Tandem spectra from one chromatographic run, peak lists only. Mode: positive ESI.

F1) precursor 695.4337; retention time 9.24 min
#ProductMz	Abund (%)
185.076	9
223.166	5
342.307	5
354.367	7
367.195	100
368.197	48
369.226	11
370.153	6
371.187	9
385.212	7
518.886	6
527.696	6
650.967	5
692.490	6

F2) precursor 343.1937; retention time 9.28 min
#ProductMz	Abund (%)
105.003	12
111.984	6
121.099	8
133.102	9
135.117	5
139.005	5
147.118	5
171.115	5
183.034	6
189.041	5
193.052	8
205.052	5
211.065	6
343.193	100

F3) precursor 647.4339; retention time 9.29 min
#ProductMz	Abund (%)
327.216	5
328.222	1
343.193	100
344.197	18
345.197	3
346.197	2
347.187	1
361.204	26
362.206	7
384.220	3

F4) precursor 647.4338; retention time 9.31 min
#ProductMz	Abund (%)
305.244	2
327.216	4
328.217	2
343.194	100
344.197	16
345.202	3
349.211	2
361.204	24
362.207	6
363.211	2
367.195	2
368.198	1
384.219	5
385.219	1

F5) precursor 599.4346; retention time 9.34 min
#ProductMz	Abund (%)
124.087	2
319.193	54
319.254	2
320.195	13
321.199	4
321.225	4
323.185	2
337.204	100
337.366	2
338.207	16
355.214	7
356.221	3
360.219	6
497.279	2

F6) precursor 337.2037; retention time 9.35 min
#ProductMz	Abund (%)
153.988	28
157.020	19
165.021	32
169.014	22
170.993	51
174.990	27
185.009	25
187.003	23
189.006	46
199.001	26
231.045	23
239.057	22
319.190	40
337.203	100

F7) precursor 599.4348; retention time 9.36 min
#ProductMz	Abund (%)
139.033	3
254.150	4
257.132	3
317.092	3
319.193	46
320.197	10
321.222	3
337.205	100
338.208	15
339.205	5
355.214	10
360.219	7
497.277	7
498.271	3

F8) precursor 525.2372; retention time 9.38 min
#ProductMz	Abund (%)
155.009	12
174.978	12
179.978	11
187.066	13
247.215	15
314.856	12
319.195	16
341.303	27
344.191	10
361.206	11
391.168	11
480.248	10
493.355	10
525.236	100

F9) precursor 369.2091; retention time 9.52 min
#ProductMz	Abund (%)
109.033	8
117.990	9
123.010	11
128.981	8
139.009	8
159.111	9
166.092	8
181.054	12
251.088	10
286.857	9
309.131	11
345.254	9
367.205	8
369.207	100

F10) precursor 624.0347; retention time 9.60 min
#ProductMz	Abund (%)
331.952	2
351.961	2
393.969	4
413.979	3
415.972	4
455.986	5
457.985	2
475.995	4
477.989	7
540.006	15
541.010	2
558.018	4
622.030	100
624.034	2

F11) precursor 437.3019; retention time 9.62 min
#ProductMz	Abund (%)
113.000	100
117.999	10
138.902	7
140.919	13
169.026	60
187.033	10
223.018	7
227.015	7
296.193	8
307.110	8
320.061	8
339.870	9
349.192	8
365.174	8

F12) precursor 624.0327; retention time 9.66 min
#ProductMz	Abund (%)
289.942	2
291.940	2
331.954	2
393.971	3
413.975	2
415.971	2
455.986	4
475.990	3
477.988	6
540.005	15
541.008	2
558.015	6
622.029	100
624.035	4

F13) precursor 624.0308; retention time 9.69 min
#ProductMz	Abund (%)
269.938	1
331.952	2
351.959	2
393.970	3
413.977	2
415.971	2
455.985	3
475.991	3
477.989	6
540.005	14
541.008	2
558.016	6
622.029	100
624.034	3

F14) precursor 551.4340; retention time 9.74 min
#ProductMz	Abund (%)
134.071	11
257.246	36
295.194	92
295.254	12
296.194	22
303.238	16
313.202	100
314.205	26
331.215	99
332.216	34
339.228	18
349.224	14
376.393	20
419.181	14

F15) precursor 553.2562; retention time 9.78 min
#ProductMz	Abund (%)
95.013	10
99.080	9
150.042	9
213.138	9
295.193	13
301.212	9
313.205	11
331.214	14
338.221	9
339.221	9
351.048	9
478.332	10
483.275	9
553.256	100

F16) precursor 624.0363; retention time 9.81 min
#ProductMz	Abund (%)
331.954	2
351.961	2
371.970	2
393.969	5
413.975	2
415.972	3
455.986	4
475.990	4
477.988	6
540.005	16
541.008	3
558.017	5
622.029	100
624.029	3

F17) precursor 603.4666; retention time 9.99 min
#ProductMz	Abund (%)
149.131	3
181.064	2
321.211	61
322.213	17
323.223	4
339.221	100
339.401	3
340.224	18
341.221	8
342.392	3
357.231	18
358.235	8
359.241	2
362.232	6

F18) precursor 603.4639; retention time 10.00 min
#ProductMz	Abund (%)
139.070	2
321.208	43
321.274	2
322.209	9
339.218	100
339.277	2
340.223	26
341.223	3
343.212	2
357.230	19
358.236	6
359.264	2
362.239	3
363.232	2

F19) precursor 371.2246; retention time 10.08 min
#ProductMz	Abund (%)
124.088	7
125.089	10
171.046	7
171.966	6
176.043	7
239.098	8
243.949	7
247.928	9
249.096	6
270.107	6
327.395	7
329.175	8
341.232	8
371.225	100

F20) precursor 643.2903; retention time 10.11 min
#ProductMz	Abund (%)
133.096	5
137.136	6
184.074	7
202.047	6
270.929	6
339.219	6
371.226	19
372.225	8
375.165	6
393.168	5
454.117	6
466.998	5
506.870	6
643.289	100

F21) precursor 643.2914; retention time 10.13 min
#ProductMz	Abund (%)
146.094	8
149.136	8
155.939	8
175.020	7
219.109	7
221.134	7
297.992	7
302.891	9
339.225	12
350.056	9
372.243	13
532.075	8
543.131	8
643.291	100

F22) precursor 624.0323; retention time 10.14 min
#ProductMz	Abund (%)
351.958	2
393.971	4
413.974	2
415.972	2
433.149	2
455.986	3
475.991	4
477.987	5
540.004	14
558.017	5
621.308	8
622.030	100
622.314	4
624.032	3

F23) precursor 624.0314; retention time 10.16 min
#ProductMz	Abund (%)
331.953	2
351.962	2
393.969	4
413.978	3
415.973	2
455.987	3
475.994	4
477.988	7
540.006	11
541.007	2
558.018	6
621.310	2
622.030	100
624.034	2

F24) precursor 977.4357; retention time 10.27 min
#ProductMz	Abund (%)
525.183	1
581.239	5
582.242	1
637.305	11
638.306	4
659.287	100
660.289	39
661.293	9
662.297	2
677.296	2
700.310	3
701.316	2
974.425	1
974.931	1

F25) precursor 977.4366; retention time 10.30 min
#ProductMz	Abund (%)
365.197	11
488.159	14
502.882	14
528.752	10
535.307	10
624.156	12
637.301	23
659.289	100
660.287	57
660.395	12
661.297	16
820.854	10
899.169	10
974.452	11

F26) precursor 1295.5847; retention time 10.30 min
#ProductMz	Abund (%)
135.000	5
394.080	5
411.288	6
437.154	7
513.167	6
637.310	12
659.285	100
660.289	42
661.288	15
663.670	6
679.324	6
679.728	5
700.324	6
790.224	6

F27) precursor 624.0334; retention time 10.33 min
#ProductMz	Abund (%)
331.951	2
351.962	2
393.970	3
413.977	2
415.970	4
455.987	4
457.983	2
475.993	3
477.990	8
540.005	12
541.007	2
558.014	6
622.029	100
624.030	2

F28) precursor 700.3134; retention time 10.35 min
#ProductMz	Abund (%)
135.117	2
184.073	3
295.192	2
427.290	2
561.607	2
640.454	2
659.285	100
659.403	4
660.291	40
660.469	3
661.296	15
662.406	3
677.286	5
700.320	8

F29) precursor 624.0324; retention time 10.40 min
#ProductMz	Abund (%)
289.943	2
290.928	1
331.955	2
393.970	3
413.977	2
415.972	3
455.988	3
475.994	5
477.987	5
540.004	13
541.006	2
558.015	6
622.030	100
624.036	3

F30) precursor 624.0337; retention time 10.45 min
#ProductMz	Abund (%)
269.937	2
331.954	2
393.971	3
413.975	2
415.973	4
455.989	4
457.980	2
475.995	4
477.991	6
540.007	17
541.005	3
558.019	5
622.031	100
624.032	3

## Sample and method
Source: Homo sapiens
Instrument: maXis
Study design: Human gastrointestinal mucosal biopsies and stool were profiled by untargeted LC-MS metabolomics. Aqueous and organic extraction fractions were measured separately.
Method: organic extract, maXis
Material: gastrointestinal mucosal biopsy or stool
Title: Human dataset
